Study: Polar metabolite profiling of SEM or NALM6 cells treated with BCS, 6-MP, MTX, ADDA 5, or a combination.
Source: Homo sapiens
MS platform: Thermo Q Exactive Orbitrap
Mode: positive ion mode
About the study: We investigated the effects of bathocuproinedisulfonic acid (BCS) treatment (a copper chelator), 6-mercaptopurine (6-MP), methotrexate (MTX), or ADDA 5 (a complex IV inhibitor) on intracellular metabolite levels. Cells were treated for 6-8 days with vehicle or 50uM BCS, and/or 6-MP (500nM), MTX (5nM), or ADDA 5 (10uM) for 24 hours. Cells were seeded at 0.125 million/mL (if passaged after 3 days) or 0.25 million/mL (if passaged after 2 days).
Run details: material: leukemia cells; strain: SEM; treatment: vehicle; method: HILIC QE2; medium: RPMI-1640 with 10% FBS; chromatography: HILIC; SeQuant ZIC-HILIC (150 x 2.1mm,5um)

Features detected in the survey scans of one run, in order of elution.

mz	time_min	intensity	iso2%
358.880	18.35	1.8e5	-
376.848	18.35	1.6e5	-
398.872	18.35	1.5e5	-
464.844	18.35	1.5e5	-
416.840	18.35	1.3e5	-
676.771	18.37	9.3e4	-
146.165	18.45	1.1e6	-
130.958	18.50	9.5e5	-
129.139	18.52	3.7e5	-
180.964	18.52	1.7e5	-
425.286	18.52	1.7e5	-
286.928	18.52	1.2e5	-
115.123	18.55	1.1e5	-
119.086	18.57	5.8e5	-
128.939	18.60	3.5e5	-
75.200	18.60	1.6e5	-
73.196	18.60	1.4e5	-
519.821	18.60	1.4e5	-
128.945	18.62	7.8e5	-
169.949	18.62	4.7e5	-
128.914	18.62	3.5e5	-
140.971	18.62	1.9e5	-
117.102	18.62	1.2e5	-
84.963	18.65	4.8e5	-
943.683	18.65	2.8e5	-
72.757	18.65	1.6e5	-
334.865	18.67	3.6e5	-
865.285	18.67	3.4e5	-
633.849	18.67	3.0e5	-
544.798	18.67	2.9e5	-
615.310	18.67	2.9e5	-
981.738	18.67	2.8e5	-
226.904	18.67	2.6e5	-
616.813	18.67	2.4e5	-
712.256	18.67	2.3e5	-
104.008	18.67	2.2e5	-
95.217	18.67	2.0e5	-
317.915	18.67	1.5e5	-
274.894	18.69	9.9e5	-
332.868	18.69	7.9e5	-
234.927	18.69	6.6e5	-
948.765	18.69	6.5e5	-
813.774	18.69	6.4e5	-
910.721	18.69	6.2e5	-
709.782	18.69	6.1e5	-
128.968	18.69	5.1e5	-
128.936	18.69	5.0e5	-
572.805	18.69	4.9e5	-
637.795	18.69	4.5e5	-
937.774	18.69	4.2e5	-
311.219	18.69	3.8e5	-
422.884	18.69	3.7e5	-
606.294	18.69	3.5e5	-
594.831	18.69	2.8e5	-
302.905	18.69	2.7e5	-
792.294	18.69	2.7e5	-
812.302	18.69	2.4e5	-
316.188	18.69	2.4e5	-
408.869	18.69	1.9e5	-
610.768	18.69	1.7e5	-
645.810	18.72	8.5e5	-
128.963	18.72	8.2e5	-
917.766	18.72	7.6e5	-
886.763	18.72	7.6e5	-
340.860	18.72	6.9e5	-
128.943	18.72	5.7e5	-
497.856	18.72	5.7e5	-
888.739	18.72	4.7e5	-
837.719	18.72	4.6e5	-
731.751	18.72	4.5e5	-
817.719	18.72	3.8e5	-
918.267	18.72	3.6e5	-
447.347	18.72	3.5e5	-
784.736	18.72	3.4e5	-
73.196	18.72	3.2e5	-
697.320	18.72	3.1e5	-
638.796	18.72	3.1e5	-
72.758	18.72	2.9e5	-
582.339	18.72	2.9e5	-
941.718	18.72	2.8e5	-
972.719	18.72	2.7e5	-
77.642	18.72	2.1e5	-
634.848	18.72	2.0e5	-
728.320	18.72	2.0e5	-
960.258	18.72	1.9e5	-
509.348	18.72	1.8e5	-
80.085	18.72	1.3e5	-
561.828	18.74	1.2e6	-
791.792	18.74	1.2e6	-
550.838	18.74	1.0e6	-
292.876	18.74	9.6e5	-
488.841	18.74	9.4e5	-
833.784	18.74	9.4e5	-
435.855	18.74	8.5e5	-
539.847	18.74	7.8e5	-
316.920	18.74	7.6e5	-
601.847	18.74	6.8e5	-
771.782	18.74	6.7e5	-
778.827	18.74	6.1e5	-
895.783	18.74	5.3e5	-
